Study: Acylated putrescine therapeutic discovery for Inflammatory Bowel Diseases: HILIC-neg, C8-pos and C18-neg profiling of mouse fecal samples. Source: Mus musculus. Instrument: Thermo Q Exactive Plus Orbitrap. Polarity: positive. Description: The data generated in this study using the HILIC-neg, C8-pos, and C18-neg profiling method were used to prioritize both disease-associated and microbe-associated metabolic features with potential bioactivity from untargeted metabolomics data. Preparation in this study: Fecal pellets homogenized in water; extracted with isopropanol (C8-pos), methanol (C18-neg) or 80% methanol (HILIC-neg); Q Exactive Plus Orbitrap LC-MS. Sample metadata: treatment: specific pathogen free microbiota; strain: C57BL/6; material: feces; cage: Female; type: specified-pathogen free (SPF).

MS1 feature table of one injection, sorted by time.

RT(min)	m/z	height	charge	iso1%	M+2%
6.30	352.321	4.6e5	-	-	-
6.30	355.252	3.8e5	1	20	-
6.31	266.172	8.6e5	-	-	-
6.31	426.381	3.9e5	-	-	-
6.31	530.457	2.9e5	1	37	-
6.31	723.541	4.0e5	2	86	-
6.31	443.388	3.6e5	-	-	-
6.32	444.382	4.1e5	1	32	-
6.32	337.307	3.4e5	1	23	-
6.34	343.321	1.3e6	1	21	-
6.34	360.347	4.9e5	1	23	-
6.34	678.816	3.0e5	-	-	-
6.35	376.378	8.9e5	-	-	-
6.35	711.647	6.8e5	1	47	-
6.35	678.480	3.2e5	-	-	-
6.35	407.367	3.0e5	1	39	-
6.36	580.401	8.7e5	1	36	-
6.36	460.415	6.0e5	1	39	-
6.36	383.292	5.6e5	-	-	-
6.36	725.626	3.3e5	-	-	-
6.37	383.367	1.2e6	1	28	-
6.37	663.805	3.4e5	3	117	-
6.37	466.374	3.3e5	-	-	-
6.38	446.399	9.0e5	1	32	-
6.38	649.130	4.1e5	3	120	-
6.38	465.370	1.0e6	-	-	-
6.38	334.308	7.0e5	1	23	-
6.38	411.362	5.9e5	1	35	-
6.40	634.454	5.0e5	3	89	-
6.41	449.154	3.0e5	1	32	-
6.42	619.779	5.5e5	-	-	-
6.43	585.431	6.0e5	1	43	10
6.43	620.113	4.9e5	1	12	-
6.44	592.457	1.2e6	1	34	9
6.44	395.367	6.5e5	1	34	-
6.44	605.103	4.4e5	3	105	-
6.45	467.329	4.2e5	1	36	-
6.46	879.720	5.0e5	1	71	25
6.46	664.437	4.7e5	1	53	-
6.47	391.318	5.6e5	-	-	-
6.48	494.360	1.1e6	1	35	-
6.48	474.430	4.9e5	1	46	-
6.48	590.427	4.7e5	3	75	-
6.48	575.752	4.3e5	-	-	-
6.48	673.821	3.5e5	-	-	-
6.48	788.689	1.7e6	1	55	-
6.48	752.563	6.3e5	-	-	-
6.48	766.706	4.3e5	1	55	-
6.48	718.631	3.9e5	1	50	-
6.48	561.077	3.3e5	3	91	-
6.48	690.600	3.0e5	1	43	-
6.49	723.600	9.4e5	1	57	16
6.49	688.497	3.4e5	3	84	-
6.49	303.304	3.0e5	-	-	-
6.49	393.333	1.0e6	1	25	-
6.49	576.087	4.1e5	-	-	-
6.49	659.146	3.5e5	3	106	-
6.49	674.157	3.1e5	-	-	-
6.50	396.394	1.5e6	1	24	-
6.50	573.406	1.2e6	1	36	-
6.50	759.672	6.7e5	-	-	-
6.50	371.351	3.9e5	-	-	-
6.50	436.415	7.8e5	1	41	-
6.50	621.629	6.0e5	1	41	-
6.50	339.323	4.5e5	-	-	-
6.50	644.805	4.4e5	-	-	-
6.50	388.378	3.5e5	1	32	-
6.50	355.367	3.4e5	-	-	-
6.50	496.376	3.1e5	-	-	-
6.50	507.719	3.0e5	-	-	-
6.50	629.795	3.0e5	-	-	-
6.51	712.838	3.4e5	3	68	-
6.52	753.064	4.6e5	2	51	-
6.52	732.660	3.8e5	1	53	-
6.52	760.675	3.4e5	-	-	-
6.52	397.379	3.3e5	-	-	-
6.52	576.421	2.9e5	-	-	-
6.52	322.318	6.4e5	-	-	-
6.52	341.351	6.3e5	-	-	-
6.52	668.811	5.1e5	3	66	-
6.52	630.129	3.3e5	-	-	-
6.52	683.821	2.9e5	-	-	-
6.53	453.370	1.1e6	-	-	-
6.53	768.721	3.7e5	1	64	-
6.53	790.699	3.4e5	1	66	-
6.53	546.400	3.4e5	-	-	-
6.53	683.153	3.2e5	2	92	-
6.53	443.388	3.2e5	-	-	-
6.53	697.827	3.1e5	3	149	-
6.53	448.415	1.8e6	1	36	-
6.54	724.682	6.2e5	1	44	-
6.55	295.300	5.1e5	1	28	-
6.55	600.779	3.0e5	-	-	-
6.55	430.372	5.5e5	-	-	-
6.55	839.709	4.2e5	-	-	-
6.55	435.325	3.3e5	1	34	-
6.55	471.299	3.0e5	1	50	-
6.56	418.389	1.3e6	1	31	-
6.56	425.303	1.3e6	1	28	-
6.56	428.352	9.2e5	1	36	-
6.56	639.126	5.0e5	-	-	-
6.56	683.486	4.3e5	-	-	-
6.56	410.318	1.0e6	-	-	-
6.56	444.385	5.3e5	-	-	-
6.56	653.801	5.0e5	1	42	-
6.56	615.119	2.9e5	-	-	-
6.56	398.363	1.2e6	1	28	-
6.56	454.373	3.6e5	-	-	-
6.57	668.476	5.3e5	-	-	-
6.57	654.135	4.6e5	-	-	-
6.58	971.752	5.3e5	1	55	29
6.58	922.747	5.1e5	1	69	-
6.58	624.785	3.7e5	-	-	-
6.59	601.387	3.6e5	1	35	-
6.59	600.446	3.4e5	-	-	-
6.59	798.495	3.2e5	1	59	-
6.60	639.461	4.5e5	3	71	-
6.61	610.110	3.5e5	-	-	-
6.61	625.120	3.3e5	-	-	-
6.61	397.382	3.1e5	-	-	-
6.62	433.308	6.0e5	1	37	-
6.62	477.369	3.4e5	1	37	-
6.62	388.341	3.2e5	1	29	-
6.62	471.381	3.9e5	1	33	-
6.63	432.300	3.7e5	-	-	-
6.63	411.325	1.4e6	1	29	-
6.63	592.457	1.0e6	1	34	-
6.63	449.282	3.9e5	1	30	-
6.64	442.301	7.9e5	-	-	-
6.64	693.169	2.9e5	3	115	-
6.64	450.358	8.7e5	-	-	-
6.64	409.311	4.8e5	-	-	-
6.65	609.775	3.6e5	-	-	-
6.65	595.100	3.0e5	3	105	-
6.67	584.422	4.3e5	-	-	-
6.67	663.819	3.1e5	-	-	-
6.68	585.431	8.7e5	1	47	-
6.68	678.494	3.1e5	3	129	-
6.68	580.425	2.9e5	-	-	-
6.69	385.346	1.1e6	1	30	-
6.69	402.373	5.0e5	1	32	-
6.69	638.422	4.3e5	1	44	-
6.69	762.674	3.2e5	1	53	-
6.69	381.334	7.2e5	1	28	34
6.69	782.085	6.8e5	1	20	-
6.69	664.153	3.9e5	-	-	-
6.70	527.067	3.9e5	-	-	-
6.70	688.159	3.5e5	-	-	-
6.70	702.834	3.2e5	-	-	-
6.70	649.143	3.1e5	1	35	-
6.71	419.349	4.3e5	1	28	-
6.71	350.342	9.3e5	1	27	-
6.71	649.477	3.5e5	-	-	-
6.72	781.584	6.3e5	-	-	-
6.72	527.402	3.1e5	-	-	-
6.72	687.824	3.3e5	-	-	-
6.72	619.791	3.1e5	3	114	-
6.73	673.149	3.9e5	3	94	-
6.73	634.468	3.2e5	3	97	-
6.74	415.297	3.6e5	1	30	-
6.76	580.435	4.9e5	-	-	-
6.76	658.473	3.7e5	-	-	-
6.76	605.116	3.4e5	3	87	-
6.76	415.394	3.1e5	1	31	-
6.76	591.418	8.6e5	1	45	-
6.78	629.457	4.2e5	-	-	-
6.78	587.428	1.3e6	1	38	10
6.78	582.473	4.7e5	1	37	-
6.78	658.808	4.2e5	-	-	-
6.79	590.442	2.9e5	3	97	-
6.80	576.100	3.4e5	-	-	-
6.80	643.798	3.4e5	3	103	-
6.80	712.516	3.7e5	3	104	-
6.80	629.122	3.3e5	-	-	-
6.80	625.449	4.4e5	1	33	-
6.81	691.551	3.9e5	-	-	-
6.81	812.510	7.7e5	-	-	-
6.81	549.410	3.6e5	-	-	-
6.82	624.446	1.1e6	-	-	-
6.82	936.763	3.9e5	-	-	-
6.82	615.402	9.5e5	1	39	-
6.82	697.841	4.0e5	3	112	-
6.83	567.420	1.5e6	-	-	-
6.83	813.514	4.4e5	1	29	-
6.83	586.432	3.9e5	-	-	-
6.83	614.781	3.6e5	3	76	-
6.83	608.488	3.4e5	1	42	-
6.83	639.438	3.1e5	1	33	-
6.83	423.326	1.2e6	-	-	-
6.83	442.368	4.0e5	1	36	-
6.83	575.765	3.3e5	1	28	-
6.83	463.297	3.0e5	1	30	-
6.84	424.333	1.1e6	-	-	-
6.84	585.431	9.2e5	-	-	-
6.84	447.323	6.2e5	1	32	-
6.84	683.165	4.0e5	-	-	-
6.84	425.378	3.2e5	1	33	-
6.84	352.357	3.0e5	1	31	-
6.84	561.090	3.1e5	-	-	-
6.85	433.331	5.6e5	1	34	-
